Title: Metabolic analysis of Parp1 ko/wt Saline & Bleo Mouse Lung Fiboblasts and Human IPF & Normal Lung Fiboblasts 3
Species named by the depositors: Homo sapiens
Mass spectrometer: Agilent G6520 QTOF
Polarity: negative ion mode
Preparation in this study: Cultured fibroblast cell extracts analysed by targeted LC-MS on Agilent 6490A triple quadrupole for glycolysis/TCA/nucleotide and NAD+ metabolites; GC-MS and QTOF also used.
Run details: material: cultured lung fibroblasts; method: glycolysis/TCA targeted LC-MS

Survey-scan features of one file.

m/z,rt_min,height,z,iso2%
327.013,22.48,8.6e2,-,-
230.916,22.48,7.0e2,-,-
209.936,22.49,7.6e2,-,-
152.937,22.51,7.9e2,-,-
263.049,22.51,7.1e2,-,-
261.056,22.53,1.7e3,-,-
248.885,22.53,1.1e3,-,-
234.921,22.53,1.0e3,-,-
312.902,22.53,7.2e2,-,-
558.066,22.54,7.8e2,-,-
1005.970,22.56,7.9e2,-,-
856.980,22.56,7.7e2,-,-
208.069,22.58,7.5e2,-,-
194.904,22.59,8.0e2,-,-
258.921,22.63,1.2e3,-,-
234.923,22.63,1.0e3,-,-
155.946,22.64,1.5e3,-,-
229.011,22.64,8.5e2,-,-
241.216,22.66,1.0e3,-,-
288.910,22.66,9.6e2,-,-
270.880,22.68,1.3e3,-,-
168.912,22.68,9.9e2,-,-
755.979,22.69,7.9e2,-,-
1007.997,22.69,7.5e2,-,-
114.926,22.69,7.2e2,-,-
807.996,22.71,1.1e3,-,-
209.934,22.73,8.2e2,-,-
257.814,22.76,7.7e2,-,-
284.265,22.76,7.6e2,-,-
345.088,22.78,8.2e2,-,-
1034.989,22.78,8.2e2,-,-
229.007,22.78,7.8e2,-,-
170.905,22.78,7.0e2,-,-
176.981,22.81,8.4e2,-,-
230.913,22.84,9.0e2,-,-
176.983,22.84,8.3e2,-,-
274.050,22.86,1.2e3,-,-
119.136,22.88,1.1e3,-,-
967.991,22.88,1.0e3,-,-
234.922,22.89,1.1e3,-,-
248.885,22.94,1.2e3,-,-
230.915,22.96,8.5e2,-,-
257.814,22.96,8.0e2,-,-
170.909,22.96,7.2e2,-,-
176.044,22.98,1.3e3,-,-
270.881,22.99,9.2e2,-,-
982.297,22.99,7.4e2,-,-
310.898,22.99,7.4e2,-,-
306.076,23.01,1.5e3,-,-
209.931,23.01,7.8e2,-,-
248.042,23.04,1.2e3,-,-
306.855,23.04,8.9e2,-,-
330.910,23.06,1.3e3,-,-
339.027,23.06,7.4e2,-,-
755.982,23.08,1.0e3,-,-
171.101,23.08,7.8e2,-,-
230.912,23.08,6.9e2,-,-
168.912,23.09,9.9e2,-,-
234.919,23.13,9.4e2,-,-
983.996,23.13,8.1e2,-,-
193.052,23.14,1.1e3,-,-
1042.036,23.14,9.1e2,-,-
194.943,23.14,7.8e2,-,-
209.933,23.16,7.4e2,-,-
248.882,23.18,8.8e2,-,-
248.046,23.19,1.0e3,-,-
1042.048,23.19,9.3e2,-,-
263.052,23.19,7.5e2,-,-
288.909,23.21,1.1e3,-,-
984.004,23.21,9.9e2,-,-
193.055,23.24,8.1e2,-,-
258.920,23.26,1.4e3,-,-
306.851,23.26,8.3e2,-,-
336.899,23.26,7.7e2,-,-
116.970,23.29,1.2e3,-,-
345.086,23.34,8.5e2,-,-
968.002,23.36,9.6e2,-,-
176.980,23.36,7.6e2,-,-
230.917,23.36,6.9e2,-,-
281.247,23.38,7.4e2,-,-
336.894,23.43,7.6e2,-,-
299.003,23.44,7.3e2,-,-
306.075,23.48,1.5e3,-,-
171.100,23.48,8.0e2,-,-
261.058,23.49,1.7e3,-,-
285.094,23.49,1.4e3,-,-
116.967,23.51,9.3e2,-,-
194.904,23.56,1.3e3,-,-
156.945,23.56,1.3e3,-,-
155.947,23.59,1.1e3,-,-
1007.997,23.59,7.1e2,-,-
255.823,23.59,7.0e2,-,-
259.021,23.63,7.0e2,-,-
558.061,23.63,6.9e2,-,-
983.999,23.64,1.0e3,-,-
959.994,23.66,1.6e3,-,-
156.990,23.68,1.4e3,-,-
233.923,23.68,1.3e3,-,-
192.903,23.69,9.9e2,-,-
209.931,23.69,8.4e2,-,-
230.914,23.69,7.7e2,-,-
248.042,23.74,1.0e3,-,-
263.049,23.74,7.8e2,-,-
234.920,23.76,1.2e3,-,-
984.015,23.76,9.2e2,-,-
339.026,23.78,7.7e2,-,-
306.855,23.79,8.8e2,-,-
171.104,23.79,7.5e2,-,-
284.267,23.83,7.2e2,-,-
257.817,23.83,6.9e2,-,-
209.935,23.86,9.0e2,-,-
285.099,23.88,1.5e3,-,-
263.052,23.88,7.2e2,-,-
310.900,23.89,9.0e2,-,-
156.989,23.93,1.1e3,-,-
208.070,23.93,9.7e2,-,-
156.943,23.93,9.0e2,-,-
194.905,23.96,1.2e3,-,-
152.937,23.96,7.4e2,-,-
984.006,23.98,1.3e3,-,-
176.983,23.98,7.8e2,-,-
558.062,23.98,7.0e2,-,-
176.044,23.99,1.5e3,-,-
857.973,23.99,1.0e3,-,-
192.957,24.01,1.1e3,-,-
345.088,24.01,7.4e2,-,-
984.020,24.03,1.1e3,-,-
330.908,24.04,1.1e3,-,-
325.018,24.04,1.1e3,-,-
132.935,24.08,1.5e3,-,-
306.855,24.08,9.1e2,-,-
270.934,24.11,1.1e3,-,-
312.906,24.13,8.4e2,-,-
171.135,24.13,7.5e2,-,-
234.919,24.16,1.4e3,-,-
285.099,24.23,1.6e3,-,-
274.050,24.23,1.0e3,-,-
156.988,24.24,1.3e3,-,-
116.969,24.26,1.3e3,-,-
330.910,24.26,1.0e3,-,-
230.913,24.28,7.4e2,-,-
755.976,24.31,7.5e2,-,-
330.912,24.34,1.0e3,-,-
192.957,24.34,9.8e2,-,-
211.927,24.34,6.9e2,-,-
325.017,24.36,9.8e2,-,-
136.891,24.41,1.6e3,-,-
270.879,24.41,8.5e2,-,-
194.904,24.43,9.8e2,-,-
233.923,24.48,1.3e3,-,-
270.883,24.48,7.7e2,-,-
248.973,24.49,1.2e3,-,-
325.014,24.51,9.7e2,-,-
284.267,24.51,9.2e2,-,-
306.858,24.51,7.9e2,-,-
132.936,24.54,1.2e3,-,-
248.970,24.58,1.2e3,-,-
173.077,24.58,8.7e2,-,-
306.074,24.61,1.3e3,-,-
312.901,24.64,8.1e2,-,-
325.019,24.66,9.4e2,-,-
288.909,24.69,1.4e3,-,-
259.020,24.71,8.3e2,-,-
345.088,24.71,6.9e2,-,-
227.201,24.73,7.6e2,-,-
1080.007,24.76,7.8e2,-,-
270.934,24.78,1.2e3,-,-
208.070,24.78,8.8e2,-,-
177.039,24.78,6.9e2,-,-
234.922,24.81,1.3e3,-,-
192.954,24.81,7.9e2,-,-
285.096,24.83,1.4e3,-,-
156.987,24.83,9.9e2,-,-
263.049,24.83,8.5e2,-,-
325.012,24.83,7.1e2,-,-
959.985,24.86,2.2e3,-,-
581.954,24.86,7.2e2,-,-
176.984,24.88,8.1e2,-,-
1008.003,24.89,6.9e2,-,-
310.900,24.91,8.7e2,-,-
248.972,24.93,1.2e3,-,-
94.981,24.94,8.8e2,-,-
274.048,24.99,9.2e2,-,-
176.984,24.99,7.2e2,-,-
270.932,25.04,8.8e2,-,-
116.967,25.08,7.5e2,-,-
248.886,25.09,7.3e2,-,-
285.096,25.13,1.3e3,-,-
241.216,25.13,8.3e2,-,-
192.957,25.14,1.2e3,-,-
208.072,25.14,9.6e2,-,-
248.043,25.16,1.0e3,-,-
274.050,25.16,9.2e2,-,-
263.049,25.24,8.7e2,-,-
116.970,25.26,1.2e3,-,-
115.075,25.26,7.6e2,-,-
194.905,25.29,1.1e3,-,-
270.937,25.29,9.5e2,-,-
312.902,25.29,8.5e2,-,-
306.850,25.31,7.9e2,-,-
310.904,25.31,7.1e2,-,-
248.044,25.36,1.3e3,-,-
132.937,25.38,1.0e3,-,-
312.904,25.39,9.2e2,-,-
285.100,25.43,1.4e3,-,-
1010.023,25.43,9.5e2,-,-
281.248,25.43,7.0e2,-,-
292.891,25.44,1.5e3,-,-
194.909,25.44,1.2e3,-,-
208.073,25.46,8.8e2,-,-
285.049,25.48,7.4e2,-,-
330.913,25.49,1.1e3,-,-
345.090,25.49,8.6e2,-,-
263.053,25.51,7.8e2,-,-
336.898,25.53,7.2e2,-,-
143.106,25.56,7.7e2,-,-
1034.987,25.61,1.2e3,-,-
1010.022,25.61,7.1e2,-,-
270.932,25.63,8.4e2,-,-
270.881,25.64,9.2e2,-,-
230.914,25.64,7.3e2,-,-
292.888,25.68,1.4e3,-,-
156.944,25.69,1.1e3,-,-
310.899,25.69,9.6e2,-,-
984.006,25.73,1.2e3,-,-
330.908,25.74,9.9e2,-,-
292.891,25.76,1.2e3,-,-
241.219,25.76,8.7e2,-,-
258.920,25.78,1.6e3,-,-
306.074,25.78,1.1e3,-,-
152.939,25.81,8.6e2,-,-
191.017,25.83,2.8e3,-,-
248.970,25.83,1.1e3,-,-
116.970,25.84,8.0e2,-,-
246.890,25.88,1.2e3,-,-
194.907,25.89,1.2e3,-,-
195.033,25.89,7.2e2,-,-
194.904,25.91,1.0e3,-,-
255.820,25.91,7.6e2,-,-
312.908,25.91,7.2e2,-,-
176.044,25.93,1.5e3,-,-
177.040,25.93,7.2e2,-,-
310.898,25.94,7.8e2,-,-
115.076,25.96,7.1e2,-,-
1005.969,25.98,8.6e2,-,-
274.050,26.01,9.5e2,-,-
292.892,26.03,1.3e3,-,-
209.933,26.03,1.0e3,-,-
336.897,26.03,7.2e2,-,-
288.909,26.04,1.5e3,-,-
248.042,26.06,1.0e3,-,-
94.980,26.09,8.8e2,-,-
982.306,26.11,8.0e2,-,-
270.933,26.11,7.8e2,-,-
1007.993,26.11,7.2e2,-,-
755.976,26.13,9.3e2,-,-
119.136,26.14,1.1e3,-,-
248.972,26.16,1.2e3,-,-
274.054,26.16,1.0e3,-,-
234.921,26.19,1.4e3,-,-
257.817,26.19,9.2e2,-,-
312.906,26.19,9.0e2,-,-
325.017,26.21,1.1e3,-,-
306.077,26.23,8.6e2,-,-
258.922,26.26,1.4e3,-,-
983.998,26.26,1.1e3,-,-
176.983,26.26,8.1e2,-,-
194.907,26.28,1.4e3,-,-
339.030,26.28,7.9e2,-,-
263.055,26.29,8.7e2,-,-
246.888,26.29,8.7e2,-,-
248.042,26.32,1.2e3,-,-
195.030,26.32,7.8e2,-,-
156.987,26.32,7.6e2,-,-
119.135,26.36,1.1e3,-,-
274.049,26.38,8.9e2,-,-
257.819,26.39,7.3e2,-,-
258.918,26.42,1.2e3,-,-
325.018,26.44,9.0e2,-,-
274.053,26.44,7.2e2,-,-
270.933,26.49,7.4e2,-,-
345.084,26.52,7.8e2,-,-
248.975,26.56,1.1e3,-,-
212.919,26.56,7.7e2,-,-
195.809,26.57,1.5e3,-,-
209.067,26.57,9.6e2,-,-
173.076,26.59,7.5e2,-,-
1010.020,26.61,7.9e2,-,-
310.901,26.62,1.0e3,-,-
258.923,26.62,7.7e2,-,-
155.946,26.64,1.7e3,-,-
292.890,26.66,1.9e3,1,-
176.984,26.66,7.7e2,-,-
116.969,26.67,9.0e2,-,-
186.973,26.67,7.4e2,-,-
257.820,26.71,9.8e2,-,-
195.810,26.72,1.1e3,-,-
581.958,26.72,8.4e2,-,-
281.247,26.72,7.8e2,-,-
171.133,26.72,7.6e2,-,-
984.004,26.74,1.2e3,-,-
330.906,26.74,7.4e2,-,-
256.238,26.76,9.6e2,-,-
339.031,26.76,7.1e2,-,-
234.921,26.77,1.3e3,-,-
197.807,26.77,1.2e3,-,-
233.923,26.77,1.1e3,-,-
219.847,26.79,8.7e2,-,-
343.071,26.81,1.2e3,-,-
119.136,26.81,1.1e3,-,-
132.936,26.81,8.7e2,-,-
171.138,26.84,7.0e2,-,-
255.820,26.86,1.3e3,-,-
209.933,26.86,1.0e3,-,-
271.153,26.87,7.1e2,-,-
255.823,26.92,1.1e3,-,-
931.609,26.92,8.5e2,-,-
219.842,26.92,7.3e2,-,-
186.974,26.92,7.2e2,-,-
156.942,26.94,1.1e3,-,-
270.931,26.94,8.1e2,-,-
306.072,26.94,7.2e2,-,-
270.881,26.96,7.9e2,-,-
271.159,26.96,7.0e2,-,-
661.369,26.97,1.0e3,-,-
263.053,26.97,1.0e3,-,-
192.068,26.97,7.7e2,-,-
1007.985,26.99,8.3e2,-,-
177.039,26.99,7.7e2,-,-
174.058,26.99,7.6e2,-,-
503.277,26.99,7.1e2,-,-
515.283,27.01,9.9e2,-,-
246.888,27.01,7.0e2,-,-
197.808,27.02,1.2e3,-,-
525.664,27.02,7.3e2,-,-
281.247,27.04,2.0e3,-,-
470.255,27.04,1.1e3,-,-
248.046,27.04,1.0e3,-,-
199.803,27.04,6.9e2,-,-
286.910,27.06,1.5e3,-,-
489.278,27.06,8.0e2,-,-
663.347,27.06,7.5e2,-,-
964.724,27.06,7.4e2,-,-
444.237,27.06,7.1e2,-,-
433.295,27.07,9.1e2,-,-
279.231,27.07,7.6e2,-,-
235.180,27.09,2.3e3,-,-
297.152,27.09,1.7e3,-,-
1085.405,27.09,9.9e2,-,-
227.201,27.11,2.1e3,-,-
487.283,27.11,1.4e3,-,-
351.219,27.11,1.2e3,-,-
242.221,27.11,9.7e2,-,-
299.003,27.11,8.0e2,-,-
121.030,27.11,7.3e2,-,-
94.980,27.11,7.0e2,-,-
265.146,27.12,1.9e3,-,-
257.818,27.12,1.3e3,-,-
1069.276,27.12,1.0e3,-,-
271.156,27.12,9.3e2,-,-
1080.008,27.14,8.2e2,-,-
806.234,27.14,7.9e2,-,-
964.568,27.14,7.1e2,-,-
279.164,27.16,1.1e3,-,-
293.177,27.19,1.5e3,1,-
433.291,27.19,8.3e2,-,-
199.169,27.19,8.0e2,-,-
501.264,27.19,7.1e2,-,-
253.216,27.21,1.9e3,-,-
171.101,27.21,1.0e3,-,-
209.069,27.21,7.3e2,-,-
351.224,27.24,8.4e2,-,-
1005.963,27.24,7.7e2,-,-
1008.009,27.24,7.6e2,-,-
197.806,27.26,1.0e3,-,-
433.296,27.26,8.0e2,-,-
236.173,27.26,7.9e2,-,-
437.267,27.26,7.6e2,-,-
285.044,27.26,7.1e2,-,-
284.267,27.27,1.4e3,-,-
297.152,27.27,1.3e3,-,-
132.935,27.27,7.5e2,-,-
255.821,27.29,1.2e3,-,-
513.297,27.32,8.2e2,-,-
197.809,27.32,7.2e2,-,-
463.283,27.32,6.9e2,-,-
192.957,27.34,9.2e2,-,-
1005.978,27.34,8.7e2,-,-
219.843,27.34,7.5e2,-,-
465.293,27.34,7.5e2,-,-
177.040,27.36,8.8e2,-,-
983.990,27.37,9.1e2,-,-
263.053,27.39,1.2e3,-,-
242.220,27.39,8.2e2,-,-
192.069,27.39,7.5e2,-,-
648.466,27.41,1.2e3,-,-
171.135,27.41,1.1e3,-,-
274.050,27.41,8.3e2,-,-
236.179,27.41,7.2e2,-,-
647.463,27.46,3.0e3,-,-
